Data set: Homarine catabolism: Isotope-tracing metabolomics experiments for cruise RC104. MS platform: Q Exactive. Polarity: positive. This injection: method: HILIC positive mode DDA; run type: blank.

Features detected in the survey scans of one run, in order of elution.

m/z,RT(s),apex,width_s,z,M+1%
142.0479,536,7.9e3,54,-,-
153.1385,536,5.7e3,19,-,-
286.8636,537,1.4e4,55,-,-
347.8859,537,1.2e4,47,-,-
144.0517,537,8.0e3,50,-,-
212.0738,537,6.5e3,7,-,-
427.7854,537,6.2e3,31,-,-
261.1430,537,5.8e3,26,-,-
116.0020,539,1.6e4,84,-,-
168.0687,539,1.2e4,44,-,-
140.0534,539,9.5e3,51,-,-
226.1071,539,9.5e3,77,-,-
123.0487,539,8.0e3,9,-,-
189.1232,539,5.6e3,26,-,-
180.0728,539,5.5e3,13,-,-
204.9643,540,1.7e4,50,-,-
211.1691,540,6.4e3,38,-,-
63.0641,540,6.3e3,54,-,-
86.0969,540,6.0e3,31,-,-
88.0955,540,5.2e3,14,-,-
199.0374,541,2.6e4,53,-,-
160.0966,541,1.6e4,21,-,-
244.9440,541,1.3e4,38,-,-
102.0222,541,7.4e3,81,-,-
223.0499,541,5.5e3,46,-,-
128.1070,541,5.3e3,34,-,-
437.9960,543,6.5e3,31,-,-
98.9950,543,5.5e3,21,-,-
289.1753,544,8.4e3,86,-,-
101.0255,544,7.9e3,47,-,-
68.0501,544,7.9e3,143,-,-
159.0763,544,7.6e3,11,-,-
258.9236,544,7.4e3,50,-,-
208.1331,544,5.8e3,13,-,-
202.9663,546,1.4e4,51,-,-
283.9726,546,1.4e4,41,-,-
184.0442,546,1.2e4,47,-,-
270.1478,546,9.2e3,89,-,-
140.0667,546,8.6e3,53,-,-
166.0860,546,6.7e3,48,-,-
197.1282,546,6.3e3,31,-,-
144.1017,546,6.1e3,62,-,-
119.0897,546,5.6e3,28,-,-
285.9704,547,1.7e4,38,-,-
115.0601,547,1.3e4,58,-,-
123.0072,547,1.1e4,40,-,-
260.9216,547,1.1e4,33,-,-
349.8838,547,1.0e4,33,-,-
414.1964,547,8.4e3,9,-,-
332.1851,547,6.9e3,54,-,-
166.0732,547,6.0e3,40,-,-
102.0665,547,5.8e3,37,-,-
112.0952,547,5.6e3,20,-,-
314.0006,549,9.9e3,37,-,-
330.9256,549,9.6e3,40,-,-
109.0762,549,7.9e3,60,-,-
186.1963,549,7.7e3,125,-,-
183.9217,549,7.6e3,53,-,-
182.1174,549,7.1e3,23,-,-
87.0558,549,6.5e3,40,-,-
278.2111,549,6.4e3,100,-,-
198.1123,549,5.6e3,26,-,-
290.8594,550,1.7e4,50,-,-
358.2695,550,1.5e4,21,-,-
242.9462,550,1.3e4,23,-,-
298.1492,550,9.4e3,38,-,-
311.9373,550,6.5e3,10,-,-
244.2017,550,5.7e3,14,-,-
101.0794,550,5.5e3,26,-,-
101.0348,550,5.5e3,23,-,-
182.0312,551,2.4e4,30,-,-
239.0211,551,2.3e4,31,-,-
124.0375,551,2.3e4,94,-,-
226.9460,551,2.0e4,41,-,-
133.0633,551,1.2e4,34,-,-
375.8792,551,7.4e3,28,-,-
350.8492,551,7.3e3,46,-,-
221.0230,551,6.8e3,11,-,-
170.1174,551,6.6e3,21,-,-
110.0603,551,6.4e3,11,-,-
393.8050,551,5.5e3,30,-,-
228.9838,553,1.2e4,51,-,-
287.8275,553,7.1e3,28,-,-
373.8812,553,6.7e3,10,-,-
199.1691,553,6.1e3,29,-,-
472.6808,553,5.8e3,10,-,-
328.9774,553,5.7e3,17,-,-
86.0969,553,5.4e3,11,-,-
217.1583,553,5.3e3,13,-,-
224.9481,554,1.9e4,54,-,-
128.9535,554,1.0e4,26,-,-
213.0940,554,8.4e3,13,-,-
199.0058,554,7.5e3,28,-,-
231.9827,554,6.9e3,24,-,-
288.9336,554,6.9e3,40,-,-
130.1338,554,5.6e3,53,-,-
345.8881,554,5.2e3,28,-,-
60.0581,556,1.3e4,73,-,-
332.9235,556,1.1e4,38,-,-
186.0422,556,1.1e4,47,-,-
